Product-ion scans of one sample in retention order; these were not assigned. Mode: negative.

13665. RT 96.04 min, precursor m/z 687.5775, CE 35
255.2410   65
273.8984   44
281.3229   363
415.0201   42
510.3571   44
526.4907   46
549.9212   157
553.0821   43
565.5392   72
571.3981   46
592.4805   58
599.0286   89
607.7953   121
609.4434   53
626.2750   73
627.2557   68
628.5770   75
635.7373   49
641.6362   999
643.5244   193
669.3518   457
670.2645   224

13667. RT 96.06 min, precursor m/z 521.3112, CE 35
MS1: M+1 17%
174.9702   38
361.3563   150
429.4131   618
447.3722   999
467.4606   82
502.5677   63
503.5372   118

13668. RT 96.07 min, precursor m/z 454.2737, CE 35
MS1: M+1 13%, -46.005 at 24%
407.3437   76
408.4315   999
435.8834   42

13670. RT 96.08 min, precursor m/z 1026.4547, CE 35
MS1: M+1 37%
410.3256   161
452.0834   171
488.3935   226
542.3131   284
590.3262   160
650.4637   224
655.2665   705
673.1265   336
686.5571   194
696.6349   208
722.3996   460
740.1615   105
745.5394   360
777.1800   121
784.3021   999
850.4902   341
861.3594   512
935.1539   847
936.3733   120
990.6284   96
1008.2118   394
1024.1267   208

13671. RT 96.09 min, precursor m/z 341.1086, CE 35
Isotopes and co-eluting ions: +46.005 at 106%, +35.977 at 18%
112.9530   80
119.0450   81
130.9182   78
142.9906   230
160.9853   252
178.9383   853
199.0026   224
200.1006   64
208.0297   45
255.1534   68
256.8236   119
269.1381   46
272.3227   96
285.1102   80
286.3008   51
295.3109   42
297.1922   149
298.2260   45
305.0871   35
321.2057   53
322.1559   250
323.3442   999

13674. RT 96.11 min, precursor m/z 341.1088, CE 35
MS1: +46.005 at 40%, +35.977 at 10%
112.9886   87
118.8859   98
131.0957   45
142.9165   146
148.9788   45
160.8427   199
179.0109   835
182.8095   36
199.0535   198
200.0805   99
208.1318   33
250.2537   55
258.2960   30
272.7260   104
281.2005   76
285.2158   72
297.3267   182
312.8058   62
322.1006   349
323.3177   999
324.2513   77
325.1976   263

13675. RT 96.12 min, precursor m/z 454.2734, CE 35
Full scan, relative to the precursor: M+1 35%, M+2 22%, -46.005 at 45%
408.3897   999
436.2549   59

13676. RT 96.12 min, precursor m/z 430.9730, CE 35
169.0618   380
182.8840   93
231.0147   133
233.1710   253
269.2166   506
281.1465   468
283.2269   94
311.1635   242
339.4116   338
340.1157   237
355.4120   90
356.1983   118
360.9479   140
384.3831   180
385.6541   136
392.1855   133
399.1018   232
399.7151   107
401.3325   178
403.2184   252
411.2728   491
413.3394   999

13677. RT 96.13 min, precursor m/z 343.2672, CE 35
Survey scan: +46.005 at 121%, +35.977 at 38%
269.0496   56
281.2807   38
299.2366   54
315.3444   56
325.3138   999

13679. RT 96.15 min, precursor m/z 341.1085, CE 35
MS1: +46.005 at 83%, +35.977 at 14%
112.9113   104
118.9424   136
143.0749   111
149.0596   44
161.0222   137
179.0331   822
183.0809   33
184.1017   68
198.9412   216
199.9634   52
207.0938   64
244.0973   36
257.3207   47
295.0990   56
322.3561   124
323.3503   999
325.2894   263

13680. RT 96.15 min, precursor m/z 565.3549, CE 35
248.9962   219
269.9180   99
272.0186   190
284.7538   102
305.2592   84
369.1013   119
393.3941   97
396.1157   96
413.3140   117
433.4958   240
477.5009   75
481.1490   88
493.3803   82
508.9807   127
519.3912   999
521.3174   456
523.2313   84
533.1616   70
537.3136   97
547.5688   876
548.2685   88
549.6201   88

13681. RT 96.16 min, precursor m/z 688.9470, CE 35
515.7308   36
581.1411   999
640.3940   33
642.6257   281
643.4510   35
645.1396   48
670.4973   94
671.4711   30

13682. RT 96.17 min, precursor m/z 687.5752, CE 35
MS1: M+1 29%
279.0444   34
293.2152   34
432.7615   68
463.0676   82
515.2413   47
525.4217   104
533.2755   44
558.1694   63
641.5971   999
643.4322   77
651.7049   34
660.9636   42
669.4660   276
670.3989   65
671.5402   57
672.6033   85
673.4000   34

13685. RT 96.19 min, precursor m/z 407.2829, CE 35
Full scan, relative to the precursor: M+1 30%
329.3500   33
343.4166   90
389.3731   999

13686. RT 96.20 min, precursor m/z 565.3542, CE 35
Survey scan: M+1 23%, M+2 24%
212.0480   236
217.0622   225
269.1448   810
270.1370   679
272.1609   152
288.9401   190
311.1365   404
327.2664   169
379.4201   280
413.0818   168
415.5015   168
432.9827   254
492.4495   328
505.4384   521
519.4808   999
521.7096   253
522.4197   163
529.5719   189
537.5533   177
546.9178   260
547.9221   548
563.3233   458

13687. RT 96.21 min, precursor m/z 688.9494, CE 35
331.0503   42
536.6824   33
581.1409   999
619.6002   36
642.7800   468
645.4430   53
652.5849   41
670.5964   83
673.6402   33

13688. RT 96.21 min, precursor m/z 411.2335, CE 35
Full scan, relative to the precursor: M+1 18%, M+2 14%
138.9160   31
239.2073   40
241.1626   106
243.0316   39
281.3091   66
289.2252   38
294.1077   32
323.3174   34
329.1003   59
339.3602   999
345.6915   33
365.1528   186
367.1864   216
383.6975   80
392.3645   117
393.4239   260
395.3027   222
401.7897   39

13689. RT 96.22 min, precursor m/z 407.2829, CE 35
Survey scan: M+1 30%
389.3179   319
390.3401   999

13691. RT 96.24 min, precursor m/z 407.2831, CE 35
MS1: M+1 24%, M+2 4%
343.4110   95
389.3609   999

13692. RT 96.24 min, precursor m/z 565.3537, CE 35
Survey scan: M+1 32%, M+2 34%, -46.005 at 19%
220.9065   633
269.0879   647
270.3088   787
271.1281   475
305.2675   295
432.3734   177
445.2219   373
447.4338   263
469.3351   313
475.5648   214
494.2607   165
505.3889   651
518.7612   390
519.4820   608
521.2420   329
523.3903   234
527.4279   280
529.0224   346
538.3652   231
547.1294   999
548.3558   424
550.4796   179

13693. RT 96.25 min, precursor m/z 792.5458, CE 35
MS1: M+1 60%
434.6745   152
489.6557   240
497.2623   115
532.7568   242
540.5685   116
548.4358   296
556.1400   154
581.7112   100
591.6537   85
604.8012   134
616.2244   176
660.3109   115
724.6179   88
728.5945   380
746.3503   999
747.9874   230
751.4392   94
754.2921   131
759.8862   156
774.1920   185
775.2908   313
777.3835   142

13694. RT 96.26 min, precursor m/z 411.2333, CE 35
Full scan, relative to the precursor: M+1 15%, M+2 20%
143.9260   39
202.9754   59
205.2056   54
260.1796   39
293.2658   59
294.3373   57
304.8446   51
339.3788   999
340.1437   56
353.0190   93
357.4413   179
364.3896   53
365.1826   161
367.3572   215
373.3690   36
381.7128   39
390.4815   116
391.2005   127
392.8544   443
393.6824   208
395.0865   191
396.0878   153

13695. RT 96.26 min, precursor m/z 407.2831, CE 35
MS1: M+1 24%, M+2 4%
344.3233   102
389.3570   401
390.3602   999

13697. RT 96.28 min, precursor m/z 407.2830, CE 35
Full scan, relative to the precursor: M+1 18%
329.3497   35
389.3635   999

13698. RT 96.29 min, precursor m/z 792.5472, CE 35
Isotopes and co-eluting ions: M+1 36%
299.3183   101
333.9677   118
385.2601   105
446.2128   187
478.7216   117
519.2034   114
539.2261   358
545.0559   246
563.9139   148
612.1876   260
616.2385   165
672.4418   510
686.1539   101
712.4837   125
730.4943   285
734.0532   121
746.5215   999
748.2660   98
753.9208   91
773.9655   147
775.8609   195
778.8974   97

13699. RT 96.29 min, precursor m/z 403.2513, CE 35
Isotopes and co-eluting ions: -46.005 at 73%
134.8228   42
149.1610   39
150.8484   94
152.9692   111
229.1184   47
248.2561   48
265.3276   36
289.0306   43
290.9258   42
298.2947   36
319.9296   66
339.2161   431
349.3286   51
357.1689   117
359.2937   383
361.2747   56
367.4513   61
369.3667   56
380.9485   39
381.9731   126
385.2641   999
387.4561   776

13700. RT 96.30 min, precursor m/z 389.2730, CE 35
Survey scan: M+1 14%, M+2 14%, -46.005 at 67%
371.2887   999
372.3456   114
373.4049   114

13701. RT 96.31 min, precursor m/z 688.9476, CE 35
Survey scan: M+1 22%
381.0601   75
411.2452   34
581.0954   999
582.4393   30
642.7449   379
669.2429   38

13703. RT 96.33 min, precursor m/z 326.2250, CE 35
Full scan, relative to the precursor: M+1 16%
106.9484   34
135.0417   999
173.1943   33
174.0214   300
184.0854   57
185.0735   62
189.1408   202
211.1559   37
213.8906   41
229.2057   32
239.2926   46
242.2050   240
257.1981   398
258.3150   37
282.1044   50
285.1377   31
292.3160   37
308.2903   127

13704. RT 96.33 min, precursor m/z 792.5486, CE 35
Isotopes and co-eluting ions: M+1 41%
324.1517   75
437.0213   85
466.2847   133
475.7260   208
483.0038   101
484.1943   75
500.5671   119
538.2821   80
539.1578   317
556.4009   121
578.8350   130
581.2927   149
604.5242   187
616.7169   93
638.3263   91
710.6808   110
728.5099   163
746.5060   999
754.7908   248
756.2173   141
774.4814   394
775.8193   134

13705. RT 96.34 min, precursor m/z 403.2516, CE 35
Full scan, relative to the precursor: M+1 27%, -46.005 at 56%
149.0016   67
150.9159   55
202.7877   31
274.0092   73
291.3479   116
315.2907   54
331.2570   52
339.4010   473
341.2990   47
345.2653   71
357.1908   191
359.2855   134
385.1560   995
386.1922   33
387.3145   999

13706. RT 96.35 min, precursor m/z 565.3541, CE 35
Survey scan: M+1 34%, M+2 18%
328.6524   37
506.3750   999
520.6378   56
534.6910   37
548.1951   45
550.3057   38

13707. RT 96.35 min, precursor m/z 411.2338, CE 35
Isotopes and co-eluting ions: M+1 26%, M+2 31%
157.9233   40
206.8358   53
209.2616   66
229.1523   40
267.2402   68
323.3177   81
339.2347   999
339.9539   32
349.4029   40
353.0165   101
355.2275   30
357.2338   130
365.3163   206
366.2866   41
367.3880   226
369.3010   34
375.0360   35
390.3033   170
391.7479   230
393.3783   207
394.1238   30
395.4530   159

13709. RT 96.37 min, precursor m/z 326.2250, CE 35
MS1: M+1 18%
106.9927   53
135.0548   999
174.0818   279
175.0547   118
176.0693   40
184.1270   67
185.1531   31
189.0498   301
202.2219   36
239.2302   33
242.2208   225
257.1390   233
258.0765   94
307.0792   106
308.1476   71

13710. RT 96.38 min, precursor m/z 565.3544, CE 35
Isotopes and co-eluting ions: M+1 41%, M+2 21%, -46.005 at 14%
312.2635   81
426.3863   33
506.3284   999
520.2693   51
548.5605   33

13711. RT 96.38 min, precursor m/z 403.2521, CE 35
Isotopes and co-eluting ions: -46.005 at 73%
151.0819   33
177.1387   62
201.1872   36
209.1437   32
215.2328   32
240.9977   37
304.0909   50
315.2360   230
317.3371   53
318.1538   67
328.9427   32
339.1665   308
342.6880   90
357.0475   192
359.2356   241
363.8532   54
367.1399   105
373.2151   76
384.4060   311
385.3853   999
387.3452   935

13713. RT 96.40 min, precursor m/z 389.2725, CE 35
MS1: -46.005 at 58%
371.3555   999
372.4164   129
373.2908   86

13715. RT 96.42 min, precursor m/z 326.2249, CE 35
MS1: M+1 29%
106.8555   32
135.0050   999
174.1074   270
175.1329   105
183.1695   32
189.0575   219
242.1803   218
257.2264   217
258.2051   51
298.3622   72
307.2814   68
311.2529   48

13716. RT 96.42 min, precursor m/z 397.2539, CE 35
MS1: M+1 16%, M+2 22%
132.9203   31
185.0679   34
195.0891   76
267.2296   53
293.0930   85
307.2386   37
311.2498   142
312.8563   51
325.3325   114
327.1070   47
335.2875   55
343.3563   999
351.6847   103
353.3350   584
355.3396   30
359.3894   89
360.8706   37
379.2425   474
380.2493   58

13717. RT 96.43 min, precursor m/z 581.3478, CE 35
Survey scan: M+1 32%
219.1177   126
235.2455   86
311.2292   100
339.3012   121
349.3179   115
377.4328   85
381.2441   130
451.3929   78
453.3109   87
481.3600   90
495.5971   99
499.3950   77
503.7276   98
517.4985   144
527.2134   245
535.4616   999
537.4459   289
545.0643   144
551.4810   82
558.5775   112
562.9596   146
565.3026   89

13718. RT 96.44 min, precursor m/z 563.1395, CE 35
269.1501   999
311.1736   34
431.1944   194
516.9925   41
519.2020   35

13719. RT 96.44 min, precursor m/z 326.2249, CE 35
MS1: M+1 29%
135.0420   999
136.0405   439
144.1075   51
160.1076   46
174.0792   258
175.0959   157
176.0762   112
177.2144   52
189.0919   124
190.0746   99
203.1643   54
242.2527   208
258.0562   258
265.1931   151
267.1982   102
271.0735   31
272.3292   39
283.2720   145
309.2402   829
311.2569   149
312.2693   63

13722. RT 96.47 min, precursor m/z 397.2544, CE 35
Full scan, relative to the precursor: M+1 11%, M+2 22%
149.0634   31
259.1819   68
279.2316   78
309.2909   71
313.2585   92
325.3445   873
329.1107   80
343.3911   999
351.1314   126
353.2421   416
355.0616   121
361.3625   59
367.2762   87
368.2797   47
369.4277   78
377.4583   91
379.3296   482
380.0136   65
381.2166   115

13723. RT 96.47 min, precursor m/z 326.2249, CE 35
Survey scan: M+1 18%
135.0220   999
136.0991   482
174.0903   192
175.0012   324
176.0431   147
184.8814   38
188.1085   52
189.0826   200
190.0840   124
199.0061   101
213.1693   46
239.7572   115
242.2229   186
243.1092   419
253.2267   64
257.0781   154
258.1271   142
283.0691   300
283.9918   75
308.3250   99
309.3858   466
311.2672   59

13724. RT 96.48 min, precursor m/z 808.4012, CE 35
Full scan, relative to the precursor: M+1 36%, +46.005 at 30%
439.5044   30
478.3613   34
500.2198   32
546.1559   43
583.8121   79
620.3860   35
651.6625   32
652.4104   36
666.8925   88
697.0130   68
710.5498   99
728.4929   415
753.8918   31
761.5375   194
762.4595   69
764.5186   999
779.2515   78
790.1465   352
791.0683   43

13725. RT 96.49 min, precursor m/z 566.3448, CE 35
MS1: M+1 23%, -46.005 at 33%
392.1021   41
466.5444   55
494.4138   81
503.3436   38
506.3626   999
520.1281   55
522.5598   63

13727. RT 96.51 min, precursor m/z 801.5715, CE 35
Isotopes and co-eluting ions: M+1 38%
281.2385   846
285.0879   31
473.3055   40
491.3851   52
517.0339   119
521.4872   42
561.3636   55
564.1641   41
587.3876   34
611.3790   30
642.8058   32
729.3729   110
754.7339   245
755.4026   999

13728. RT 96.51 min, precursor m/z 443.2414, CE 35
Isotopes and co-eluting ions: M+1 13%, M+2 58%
250.2664   60
257.2823   122
269.1096   70
277.0966   142
292.9987   134
297.3456   54
337.2894   82
348.2386   67
353.2734   253
371.2791   114
381.4577   113
387.3556   999
388.4190   72
389.3686   278
397.1824   125
399.4723   434
407.4610   398
415.3878   54
424.3526   94
425.2591   506
427.4737   52
434.9874   75

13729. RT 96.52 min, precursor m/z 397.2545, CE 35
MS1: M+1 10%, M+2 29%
156.9422   40
195.0538   69
218.8852   38
265.2335   117
311.9579   36
317.3610   42
329.3077   43
331.0261   70
343.3190   999
353.0022   435
353.9439   112
355.3759   64
359.1557   61
363.6613   92
365.1927   73
367.2411   127
369.4106   47
370.2129   73
377.3651   188
378.8572   181
380.3216   155

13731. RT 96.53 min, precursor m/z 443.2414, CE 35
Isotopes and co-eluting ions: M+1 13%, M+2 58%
183.0654   71
271.3330   407
273.0708   73
324.9073   91
327.3938   66
331.2640   78
341.2632   69
349.1448   238
353.1034   84
354.4114   70
355.1526   71
381.0992   999
388.4442   386
389.4424   116
399.3351   109
400.9496   109
409.4507   82
416.8389   67
417.4795   88
427.3271   282
429.2043   100
431.3804   74

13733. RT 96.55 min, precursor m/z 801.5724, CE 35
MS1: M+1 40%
255.2684   314
376.9014   67
417.2263   50
473.5474   32
491.3143   111
517.3788   131
549.7023   33
561.5353   45
605.4901   46
665.3663   43
729.5585   30
755.2843   999
757.0239   53
765.5915   31

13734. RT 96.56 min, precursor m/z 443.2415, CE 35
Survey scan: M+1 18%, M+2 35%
194.9632   70
238.2308   71
261.1516   173
269.0064   90
271.2532   270
291.0898   103
293.1342   147
305.0240   83
337.3757   83
355.1993   181
356.2431   74
371.1515   338
375.1585   91
386.2991   72
387.3138   999
389.4578   265
397.1815   377
399.2677   359
407.3558   416
415.4437   95
424.4407   331
425.4005   861

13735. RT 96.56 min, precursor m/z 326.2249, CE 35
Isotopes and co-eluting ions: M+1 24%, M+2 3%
108.0753   35
135.0437   999
136.0413   585
174.0443   126
175.0832   211
176.0351   81
189.0644   199
190.1876   64
199.8983   34
204.0465   52
213.2240   44
228.2452   51
240.3032   32
242.0547   137
243.2814   203
257.1554   96
258.2963   199
265.2381   38
283.2502   171
299.1200   31
309.3362   437
311.2330   67

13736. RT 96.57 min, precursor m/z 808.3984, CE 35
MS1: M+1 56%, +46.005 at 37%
666.8224   39
710.4734   73
728.5311   436
745.5482   39
749.5392   31
761.5646   174
763.4166   55
764.5589   999
771.7281   34
772.9256   39
789.9785   151
799.1202   37

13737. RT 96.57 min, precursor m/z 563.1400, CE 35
269.1434   999
311.2117   40
431.1243   220
443.3318   43
519.4592   36

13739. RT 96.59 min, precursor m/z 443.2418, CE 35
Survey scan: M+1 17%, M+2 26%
150.8425   117
232.9029   119
243.1266   220
268.9775   98
293.2070   215
337.2117   117
351.2628   117
353.3510   521
358.0450   102
371.2972   139
381.1683   264
383.3033   134
386.6834   122
389.3271   318
390.3944   135
397.3421   504
398.8518   254
403.3160   134
407.3785   787
413.3147   352
424.3976   110
425.3853   999

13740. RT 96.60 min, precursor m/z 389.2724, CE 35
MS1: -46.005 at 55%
371.3217   999
372.3788   136
373.4044   130

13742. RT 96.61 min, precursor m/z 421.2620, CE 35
209.9314   137
226.9219   104
275.2025   116
291.2322   149
294.1089   121
321.2303   264
331.3991   109
335.2523   105
358.9197   128
363.4059   123
367.0255   113
374.9246   846
375.7874   274
377.2094   857
378.1992   98
385.1675   238
389.2755   252
391.1257   260
393.2671   264
402.8240   100
403.4426   999
404.9514   203

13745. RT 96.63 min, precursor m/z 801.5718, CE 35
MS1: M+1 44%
255.2106   35
256.3177   72
282.1995   92
532.3423   33
756.3965   999
758.5140   38
774.3749   52

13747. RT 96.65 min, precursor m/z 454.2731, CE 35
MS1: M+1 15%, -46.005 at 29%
408.3453   999
435.8130   39

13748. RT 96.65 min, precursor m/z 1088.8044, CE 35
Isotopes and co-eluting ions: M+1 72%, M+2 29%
372.2950   39
453.1245   47
458.3870   32
657.7207   46
712.9022   69
741.6241   97
761.3767   62
897.2313   47
1007.8356   153
1019.4423   61
1027.2488   41
1041.9551   79
1043.0759   292
1043.6821   999
1044.4565   145
1071.5029   107
1072.2488   56
1085.2004   55

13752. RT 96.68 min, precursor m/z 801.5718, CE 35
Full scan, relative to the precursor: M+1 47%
255.2193   80
472.2224   39
755.2042   71
756.5101   999
774.1237   36

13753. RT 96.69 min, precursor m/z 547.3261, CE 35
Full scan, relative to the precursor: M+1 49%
174.9557   37
387.4322   166
455.3351   606
473.4916   999
529.4337   46

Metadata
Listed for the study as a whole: Petroselinum crispum, blank sample
Instrument: LTQ-FT (Thermo Fisher Scientific)
Sample: tissue: root; cultivar: Paramount; treatment: cultivation shelf grown, 34S labeled
Project: LC-MS analysis of parsley
